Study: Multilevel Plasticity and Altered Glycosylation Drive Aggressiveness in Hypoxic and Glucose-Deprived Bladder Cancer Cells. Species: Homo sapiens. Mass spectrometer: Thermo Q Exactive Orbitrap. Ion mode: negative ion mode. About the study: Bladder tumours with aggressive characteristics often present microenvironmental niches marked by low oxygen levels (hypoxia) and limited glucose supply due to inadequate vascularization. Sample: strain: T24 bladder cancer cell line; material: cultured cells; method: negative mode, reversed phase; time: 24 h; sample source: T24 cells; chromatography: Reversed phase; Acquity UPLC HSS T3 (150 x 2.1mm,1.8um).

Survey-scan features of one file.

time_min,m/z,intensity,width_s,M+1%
11.17,199.0489,4.2e4,17,-
11.19,327.2551,3.1e5,5,-
11.19,317.2261,2.1e5,5,-
11.19,169.9283,1.8e5,46,-
11.19,191.9888,1.7e5,308,-
11.19,299.2600,1.6e5,12,-
11.19,194.8556,1.4e5,57,-
11.19,319.2232,7.5e4,5,-
11.19,366.2272,7.2e4,7,-
11.19,124.9831,7.2e4,53,-
11.19,178.9770,6.7e4,67,-
11.19,112.0143,4.7e4,34,-
11.19,202.0369,4.6e4,17,-
11.21,146.0021,1.1e5,51,-
11.24,118.0219,7.5e4,45,-
11.24,251.0600,4.5e4,28,-
11.24,143.0707,4.2e4,29,-
11.26,170.9964,4.3e4,30,-
11.28,113.9880,3.4e5,90,-
11.28,197.0124,4.8e4,50,-
11.28,164.9859,4.7e4,61,-
11.28,296.0455,4.1e4,9,-
11.30,403.3077,3.5e5,5,-
11.30,277.1853,7.7e4,13,-
11.30,141.9184,7.0e4,12,-
11.30,321.2210,4.3e4,14,-
11.32,393.2792,3.9e5,5,-
11.32,395.2756,1.1e5,5,-
11.35,145.9998,3.1e5,13,-
11.35,162.9394,2.5e5,56,-
11.35,165.9055,1.4e5,83,-
11.35,113.0163,1.1e5,41,-
11.35,136.9906,8.7e4,71,-
11.35,128.9960,8.4e4,29,-
11.35,151.0065,6.3e4,67,-
11.35,195.0330,5.2e4,47,-
11.35,153.0221,4.0e4,17,-
11.37,321.1751,1.9e5,7,-
11.37,129.9905,1.9e5,54,-
11.37,93.0196,4.2e4,80,-
11.37,313.0981,4.1e4,8,-
11.39,84.9501,3.4e5,61,-
11.39,307.2652,2.3e5,7,-
11.39,146.0155,1.7e5,30,-
11.39,275.1697,8.3e4,10,-
11.39,725.5152,7.5e4,30,45
11.39,194.9886,6.6e4,61,-
11.39,125.9326,5.6e4,43,-
11.39,237.0442,4.0e4,18,-
11.39,183.0041,3.9e4,12,-
11.41,84.9896,2.2e5,67,-
11.41,118.9917,1.8e5,74,-
11.41,186.9143,8.5e4,67,-
11.41,129.9750,4.2e4,10,-
11.41,150.0415,4.0e4,7,-
11.43,78.9177,8.3e4,49,-
11.43,167.0015,6.9e4,62,-
11.43,191.0208,6.7e4,276,-
11.43,179.8835,6.1e4,58,-
11.43,223.0649,4.7e4,33,-
11.45,141.9170,8.2e4,41,-
11.45,147.9622,7.8e4,101,-
11.45,152.9858,5.1e4,47,-
11.45,119.9752,4.8e4,14,-
11.45,823.5750,4.1e4,18,-
11.48,146.0586,9.6e4,30,-
11.50,108.0194,2.7e5,282,-
11.50,125.8994,1.1e5,8,-
11.52,248.9531,8.2e4,17,-
11.52,230.9868,7.5e4,73,-
11.54,1034.6803,3.2e5,7,65
11.54,369.8792,2.4e5,38,-
11.54,107.0354,1.3e5,46,-
11.54,371.8772,1.2e5,21,-
11.54,188.0325,6.0e4,117,-
11.54,172.0262,5.7e4,46,-
11.54,190.0369,4.6e4,12,-
11.56,279.1644,4.1e5,8,-
11.56,141.9678,9.0e4,27,-
11.56,212.0328,8.9e4,254,-
11.56,161.0210,8.5e4,31,-
11.56,112.9539,8.1e4,39,-
11.56,249.0803,7.4e4,25,-
11.56,155.9237,7.1e4,45,-
11.56,125.9658,6.7e4,24,-
11.56,173.0101,5.8e4,28,-
11.56,212.9793,5.2e4,55,-
11.56,73.9694,5.0e4,24,-
11.56,182.9968,4.1e4,43,-
11.59,793.5382,5.5e5,45,61
11.59,226.9976,5.4e5,49,9
11.59,126.9043,4.9e5,29,-
11.59,819.5540,4.3e5,41,53
11.59,821.5693,3.8e5,43,42
11.59,123.0192,3.8e5,47,-
11.59,180.0333,3.1e5,37,-
11.59,163.9078,2.8e5,75,-
11.59,146.0563,2.6e5,12,-
11.59,103.9200,2.4e5,39,-
11.59,346.8728,2.4e5,59,-
11.59,767.5221,2.1e5,43,40
11.59,161.0100,2.1e5,38,-
11.59,223.9849,1.9e5,41,-
11.59,124.9542,1.9e5,62,-
11.59,98.9481,1.9e5,38,-
11.59,85.0032,1.8e5,51,-
11.59,764.5589,1.8e5,45,43
11.59,184.0375,1.7e5,60,-
11.59,118.0225,1.6e5,24,-
11.59,191.8922,1.6e5,46,-
11.59,94.9798,1.6e5,38,-
11.59,348.8705,1.5e5,43,-
11.59,792.5344,1.5e5,33,-
11.59,158.9588,1.5e5,137,-
11.59,186.9820,1.4e5,25,-
11.59,118.0115,1.4e5,17,-
11.59,766.5184,1.4e5,56,-
11.59,188.0211,1.3e5,26,-
11.59,114.9253,1.2e5,42,-
11.59,107.9553,1.2e5,42,-
11.59,118.0486,1.1e5,24,-
11.59,151.0142,1.1e5,38,-
11.59,107.9194,1.1e5,37,-
11.59,276.9948,1.1e5,41,-
11.59,807.5532,1.0e5,41,-
11.59,131.0230,9.1e4,52,-
11.59,175.0259,9.0e4,43,-
11.59,202.0370,8.9e4,25,-
11.59,80.9157,8.1e4,29,-
11.59,110.9748,7.6e4,66,-
11.59,251.0092,7.1e4,28,-
11.59,146.9757,6.8e4,14,-
11.59,101.9823,6.7e4,51,-
11.59,217.8493,6.5e4,20,-
11.59,791.5217,6.4e4,50,-
11.59,209.0218,6.2e4,9,-
11.59,148.0255,6.1e4,71,-
11.59,845.5688,6.0e4,35,-
11.59,102.0088,5.9e4,12,-
11.59,208.0377,5.7e4,17,-
11.59,203.8186,5.3e4,28,-
11.59,817.5369,5.1e4,26,-
11.59,118.0381,5.0e4,10,-
11.61,105.9192,5.8e5,37,-
11.61,121.0035,5.7e5,33,-
11.61,136.9985,5.4e5,35,-
11.61,117.0198,4.8e5,71,-
11.61,149.9761,4.8e5,16,-
11.61,146.0199,3.8e5,8,-
11.61,119.0120,3.5e5,28,-
11.61,85.9985,3.3e5,42,-
11.61,162.9819,3.2e5,70,-
11.61,132.0196,2.9e5,33,-
11.61,176.0210,2.8e5,29,-
11.61,141.0200,2.5e5,22,-
11.61,196.0108,2.4e5,30,-
11.61,211.9880,2.3e5,29,-
11.61,160.0259,2.1e5,276,-
11.61,159.0307,2.0e5,46,-
11.61,847.5852,1.6e5,46,-
11.61,131.9896,1.6e5,46,-
11.61,249.9709,1.5e5,25,-
11.61,213.9640,1.4e5,25,-
11.61,141.9327,1.4e5,7,-
11.61,133.0151,1.4e5,60,-
11.61,224.0601,1.1e5,13,-
11.61,135.0192,1.0e5,31,-
11.61,119.0009,9.7e4,25,-
11.61,158.9868,9.5e4,27,-
11.61,154.9838,9.1e4,21,-
11.61,176.0098,9.1e4,28,-
11.61,197.0082,9.0e4,21,-
11.61,188.9354,8.2e4,41,-
11.61,100.9451,8.0e4,39,-
11.61,195.9220,7.7e4,10,-
11.61,127.9473,7.6e4,41,-
11.61,137.9936,7.5e4,39,-
11.61,158.0103,6.7e4,24,-
11.61,168.0200,6.7e4,22,-
11.61,179.0360,6.5e4,14,-
11.61,867.5532,6.3e4,37,-
11.61,762.5409,5.9e4,17,-
11.61,101.9220,5.9e4,38,-
11.61,95.0007,5.6e4,20,-
11.61,221.0127,5.5e4,27,-
11.61,203.0211,5.4e4,13,-
11.61,158.0354,5.4e4,25,-
11.61,235.0651,5.3e4,54,-
11.61,137.9827,5.1e4,10,-
11.61,199.0374,4.8e4,13,-
11.61,239.8227,4.7e4,28,-
11.61,296.0455,4.5e4,18,-
11.61,148.9985,4.4e4,13,-
11.61,110.9958,4.3e4,16,-
11.63,236.9797,5.8e5,55,9
11.63,133.9989,4.7e5,25,-
11.63,112.9982,4.3e5,46,-
11.63,160.0022,4.0e5,30,-
11.63,200.0214,2.6e5,29,-
11.63,197.9212,1.5e5,12,-
11.63,235.9957,1.3e5,363,-
11.63,183.0308,1.3e5,22,-
11.63,206.9887,1.3e5,24,-
11.63,116.0247,1.1e5,31,-
11.63,180.9890,9.0e4,59,-
11.63,252.9746,8.3e4,21,-
11.63,155.0358,8.3e4,22,-
11.63,115.9436,8.0e4,37,-
11.63,121.0147,8.0e4,241,-
11.63,94.0148,7.6e4,38,-
11.63,101.9468,7.0e4,20,-
11.63,255.8371,6.8e4,38,-
11.63,294.9831,6.3e4,35,-
11.63,163.0026,6.3e4,29,-
11.63,305.0711,6.0e4,43,-
11.63,164.9801,5.2e4,8,-
11.63,172.0150,5.1e4,18,-
11.63,131.9149,5.1e4,24,-
11.65,123.9336,5.5e5,43,-
11.65,248.9992,3.9e5,22,-
11.65,100.9250,3.5e5,31,-
11.65,127.9264,3.0e5,41,-
11.65,144.0197,2.6e5,26,-
11.65,174.9821,2.6e5,22,-
11.65,218.9063,2.3e5,17,-
11.65,186.0167,2.3e5,18,-
11.65,209.0854,2.3e5,43,-
11.65,136.0009,2.0e5,33,-
11.65,258.9817,1.9e5,18,-
11.65,269.2495,1.7e5,9,-
11.65,158.9183,1.6e5,31,-
11.65,274.9769,1.4e5,13,-
11.65,336.9740,1.4e5,13,-
11.65,183.0422,1.4e5,22,-
11.65,168.9888,1.4e5,67,-
11.65,223.8647,1.4e5,27,-
11.65,291.9279,1.4e5,26,-
11.65,202.9773,1.3e5,18,-
11.65,160.0147,1.3e5,28,-
11.65,101.9233,1.2e5,20,-
11.65,182.8743,1.2e5,42,-
11.65,136.9848,1.1e5,35,-
11.65,160.9961,1.1e5,16,-
11.65,434.2382,1.1e5,7,-
11.65,244.9858,1.0e5,74,-
11.65,177.0164,9.9e4,46,-
11.65,194.0106,9.8e4,18,-
11.65,125.9232,9.7e4,38,-
11.65,219.9842,9.6e4,18,-
11.65,127.9322,9.3e4,16,-
11.65,110.9332,9.3e4,27,-
11.65,248.8690,9.0e4,25,-
11.65,208.9843,8.4e4,33,-
11.65,184.0152,7.2e4,21,-
11.65,373.0975,6.6e4,24,-
11.65,218.9862,6.6e4,45,-
11.65,119.0242,6.5e4,63,-
11.65,106.0037,6.2e4,25,-
11.65,222.0061,5.9e4,8,-
11.65,200.0326,5.8e4,71,-
11.65,256.9860,5.4e4,9,-
11.65,185.0103,5.4e4,35,-
11.65,138.9599,5.0e4,7,-
11.65,196.0263,4.5e4,12,-
11.65,246.9818,4.5e4,7,-
11.65,168.0310,4.5e4,8,-
11.67,123.9729,2.3e5,22,-
11.67,170.0104,2.2e5,17,-
11.67,252.0733,1.9e5,21,-
11.67,126.9313,1.0e5,30,-
11.67,197.0329,1.0e5,20,-
11.67,248.9844,1.0e5,17,-
11.67,97.9303,9.7e4,30,-
11.67,189.0051,9.4e4,13,-
11.67,152.0094,9.2e4,54,-
11.67,151.0506,8.3e4,34,-
11.67,125.9330,7.7e4,31,-
11.67,215.9831,7.3e4,26,-
11.67,147.9968,7.1e4,27,-
11.67,281.9816,5.9e4,12,-
11.67,222.8562,5.3e4,12,-
11.67,237.0807,4.7e4,43,-
11.69,251.0964,4.2e5,31,-
11.69,146.0565,2.4e5,12,-
11.69,277.1852,1.9e5,14,-
11.69,347.9907,1.7e5,13,-
11.69,426.9693,1.2e5,18,-
11.69,169.0264,7.3e4,141,-
11.69,180.0160,7.3e4,45,-
11.69,156.9912,7.1e4,26,-
11.69,102.9226,6.6e4,46,-
11.69,249.0766,5.8e4,17,-
11.69,474.9645,5.6e4,8,-
11.69,209.0329,5.5e4,26,-
11.69,192.0315,5.4e4,13,-
11.72,351.1858,4.9e5,18,20
11.72,236.0967,3.0e5,21,-
11.72,268.0514,2.2e5,18,-
11.72,122.9750,1.7e5,68,-
11.72,223.1013,1.5e5,17,-
11.72,146.0304,1.0e5,21,-
11.72,293.1407,9.3e4,25,-
11.72,323.1545,9.2e4,30,-
11.72,737.5394,7.3e4,54,-
11.72,337.1704,7.0e4,17,-
11.72,257.9399,6.8e4,76,-
11.72,252.0789,6.6e4,9,-
11.72,163.0256,6.6e4,111,-
11.72,194.0220,5.3e4,16,-
11.72,237.1172,4.9e4,14,-
11.72,321.1733,4.5e4,12,-
11.74,146.0281,1.4e5,29,-
11.74,118.0288,5.6e4,13,-
11.74,141.9412,4.7e4,10,-
11.76,146.0585,2.2e5,17,-
11.76,410.2384,1.6e5,8,-
11.76,295.2652,1.4e5,8,-
11.76,386.2385,1.2e5,10,-
11.76,117.9816,7.8e4,10,-
11.76,141.9695,6.9e4,17,-
11.78,164.9607,7.0e4,10,-
11.78,82.9708,4.1e4,8,-
11.80,115.0028,3.2e5,89,-
11.80,131.0357,2.5e5,314,-
11.80,220.9626,2.4e5,21,-
11.80,129.0186,2.3e5,104,-
11.80,200.9547,1.7e5,71,-
11.80,145.9950,1.5e5,20,-
11.80,80.9738,9.3e4,63,-
11.80,249.1537,8.0e4,18,-
11.80,251.1330,6.4e4,13,-
11.80,178.8432,4.9e4,10,-
11.80,889.5183,4.8e4,20,-
11.80,111.0191,4.4e4,16,-
11.83,209.0127,3.5e5,59,-
11.83,147.0307,1.2e5,306,-
11.83,280.9836,6.8e4,26,-
11.83,202.9517,4.7e4,16,-
11.83,112.9888,4.7e4,31,-
11.83,574.9582,4.2e4,12,-
11.85,180.9811,7.4e4,92,-
11.85,335.1910,6.6e4,20,-
11.85,93.0196,3.9e4,10,-
11.87,297.1539,5.5e5,28,-
11.87,555.2748,3.9e5,22,29
11.87,307.1561,3.3e5,20,25
11.87,194.9968,1.8e5,80,-
11.87,113.9255,1.7e5,64,-
11.87,531.2747,7.3e4,20,-
11.87,153.8680,5.6e4,24,-
11.87,313.0984,4.1e4,17,-
11.89,421.2282,1.5e5,14,-
11.89,350.1268,4.9e4,13,-
11.89,201.0166,4.4e4,22,-
11.89,163.9115,4.2e4,7,-
11.91,579.3627,3.3e5,5,35
11.91,128.9961,1.4e5,14,-
11.91,255.0105,4.6e4,5,-
11.93,154.9650,6.5e4,50,-
11.93,165.9347,4.4e4,28,-
11.96,1048.6965,3.5e5,8,67
11.96,125.8994,1.8e5,18,-
11.96,168.9808,7.3e4,117,-
11.98,507.2745,6.9e4,24,-
11.98,337.1856,5.5e4,14,-
12.00,397.2279,5.6e5,13,19
12.00,557.2910,9.1e4,28,-
12.00,313.0795,6.8e4,11,-
12.02,339.3279,1.6e5,13,-
12.02,495.3052,5.9e4,5,-
12.04,459.3287,1.7e5,9,39
12.04,522.3241,7.7e4,18,-
12.04,269.2133,5.8e4,30,-
12.07,116.9331,3.9e4,12,-
12.09,158.9905,6.2e4,49,-
12.09,366.9858,5.5e4,38,-
12.09,156.9899,4.7e4,13,-
12.09,134.0353,3.9e4,20,-
12.11,349.2066,3.5e5,13,20
12.11,441.2542,3.1e5,13,19
12.11,291.2009,2.8e5,17,-
12.11,362.2385,6.7e4,11,-
12.11,486.2855,5.8e4,12,-
12.11,831.5979,4.5e4,24,-
12.13,367.3595,3.0e5,18,25
12.13,653.3041,2.1e5,25,43
12.13,763.5709,5.5e4,7,-
12.13,183.0044,4.4e4,8,-
12.15,365.3437,4.3e5,16,29
12.15,218.9063,4.0e4,11,-
12.15,185.0578,3.8e4,20,-
12.18,393.3753,4.2e5,21,29
12.18,197.0042,1.8e5,227,-
12.18,112.9542,1.4e5,25,-
12.18,146.0180,6.1e4,17,-
12.18,116.9328,5.8e4,9,-
12.18,112.9807,5.0e4,16,-
12.18,255.0105,4.0e4,14,-
12.20,132.9911,2.2e5,230,-
12.20,156.9906,5.3e4,21,-
